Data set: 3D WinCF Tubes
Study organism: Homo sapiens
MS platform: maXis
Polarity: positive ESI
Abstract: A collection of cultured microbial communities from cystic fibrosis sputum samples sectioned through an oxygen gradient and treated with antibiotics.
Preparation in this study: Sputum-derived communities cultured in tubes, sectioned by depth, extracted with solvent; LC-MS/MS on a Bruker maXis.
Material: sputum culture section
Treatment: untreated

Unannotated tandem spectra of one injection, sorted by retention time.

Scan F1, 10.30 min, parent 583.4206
95.084:161 98.991:163 133.061:176 161.055:176 179.069:382 207.064:516 225.074:999 226.082:174 320.298:168 581.377:266

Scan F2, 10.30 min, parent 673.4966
225.072:206 226.081:189 251.147:151 335.213:170 605.400:280 670.469:230 671.478:822 671.544:206 671.951:170 673.504:999

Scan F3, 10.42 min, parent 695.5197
246.151:94 256.131:291 274.144:248 284.126:90 302.140:241 320.148:999 321.150:128 338.158:89 394.220:126 692.547:101

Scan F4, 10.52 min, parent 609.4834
174.126:248 177.127:156 202.119:188 204.137:999 205.138:120 248.127:96 276.121:860 277.125:233 282.278:161 294.127:122

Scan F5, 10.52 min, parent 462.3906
122.065:151 137.091:127 176.084:139 194.054:141 342.117:153 374.345:134 420.344:695 421.348:170 430.406:156 462.390:999

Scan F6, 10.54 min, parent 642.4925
102.072:173 135.078:250 181.047:350 181.084:152 209.079:333 235.059:205 253.070:999 284.266:226 467.370:209 508.403:173

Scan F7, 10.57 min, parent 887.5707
117.086:139 283.992:167 315.097:148 370.254:249 387.275:344 388.273:330 823.659:154 883.637:141 885.600:218 887.571:999

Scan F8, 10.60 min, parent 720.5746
117.090:182 184.070:999 264.177:142 265.246:196 265.266:140 519.360:158 542.490:140 605.549:356 606.556:175 720.575:153

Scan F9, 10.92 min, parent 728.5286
217.087:126 235.095:126 251.089:192 279.085:999 297.098:392 353.159:633 354.159:176 409.222:270 627.531:159 667.485:152

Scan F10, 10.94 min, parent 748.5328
184.072:999 605.544:562 606.555:205 667.525:163 688.504:219 689.519:152 709.379:975 710.382:352 711.384:176 748.533:600

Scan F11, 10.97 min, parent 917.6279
310.968:258 334.105:244 351.104:304 791.582:247 913.588:530 913.668:265 914.586:999 914.782:240 915.596:598 917.628:569

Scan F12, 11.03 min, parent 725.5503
207.099:294 279.084:999 297.100:315 353.157:390 542.487:294 605.555:342 627.531:298 628.530:397 666.486:395 722.655:411

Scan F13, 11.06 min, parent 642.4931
163.073:252 181.050:872 207.063:323 209.082:510 229.067:249 235.058:331 253.070:999 254.071:235 296.185:244 309.131:500

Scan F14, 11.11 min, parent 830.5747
184.071:138 295.118:276 298.137:129 334.165:148 335.173:97 352.173:130 662.535:100 761.494:97 828.556:643 830.574:999

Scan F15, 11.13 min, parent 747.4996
184.073:148 251.088:82 605.548:52 606.550:55 709.379:999 710.384:374 711.376:159 744.538:91 745.538:98 747.499:365

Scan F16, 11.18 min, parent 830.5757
178.934:164 184.071:283 217.751:134 254.196:151 295.116:128 334.161:160 770.538:132 828.565:216 828.673:146 830.573:999

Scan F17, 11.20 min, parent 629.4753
123.042:137 135.120:122 149.095:122 198.026:120 213.079:199 317.223:137 348.329:128 493.261:120 495.369:119 629.480:999

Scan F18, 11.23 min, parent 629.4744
126.084:160 148.961:129 171.118:136 209.083:138 293.201:237 314.272:151 317.214:166 363.335:131 546.531:129 629.473:999

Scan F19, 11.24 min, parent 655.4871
225.070:274 261.219:200 306.236:135 317.208:207 319.221:212 339.288:152 352.243:119 544.365:140 545.347:133 655.487:999

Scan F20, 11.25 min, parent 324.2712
70.052:77 79.073:75 99.012:184 100.016:84 102.036:101 112.019:200 119.079:79 205.942:90 237.113:83 324.272:999

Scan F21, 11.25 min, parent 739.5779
164.007:116 223.095:80 233.078:90 251.090:679 262.142:93 269.100:999 270.103:114 290.138:82 308.149:661 309.151:110

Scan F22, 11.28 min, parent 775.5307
101.066:184 115.081:166 117.086:184 140.068:177 184.074:543 517.339:169 533.253:210 641.512:207 772.544:172 775.530:999

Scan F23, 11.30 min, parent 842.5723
124.090:154 158.967:220 184.074:161 203.141:152 235.155:170 346.165:293 364.167:179 610.390:198 723.521:168 842.572:999

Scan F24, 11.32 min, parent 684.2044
147.064:264 221.086:333 225.041:253 299.058:225 341.018:319 355.070:660 356.071:264 359.028:610 418.994:307 429.089:999

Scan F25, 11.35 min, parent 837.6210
216.926:166 218.919:132 272.163:166 295.116:194 328.156:160 346.164:668 347.167:187 364.176:999 365.181:350 835.671:172

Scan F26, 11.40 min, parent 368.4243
104.001:72 201.160:67 212.118:70 238.898:71 249.141:72 270.224:77 283.146:77 312.330:83 324.326:166 368.425:999

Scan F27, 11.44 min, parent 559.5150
124.088:199 137.084:114 169.052:151 460.343:115 539.445:125 542.853:136 556.586:119 557.437:240 557.482:182 559.517:999

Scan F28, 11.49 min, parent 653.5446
179.071:155 192.137:86 207.065:208 225.075:999 243.086:220 264.123:250 317.204:185 337.201:92 355.216:65 432.229:67

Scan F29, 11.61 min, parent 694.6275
177.114:178 178.113:161 202.120:166 217.080:173 239.236:166 294.278:168 490.946:191 599.489:206 691.459:218 694.630:999

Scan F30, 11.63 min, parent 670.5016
118.086:58 193.117:62 275.201:64 276.036:57 276.123:108 277.118:64 446.249:89 558.376:221 559.383:114 670.500:999
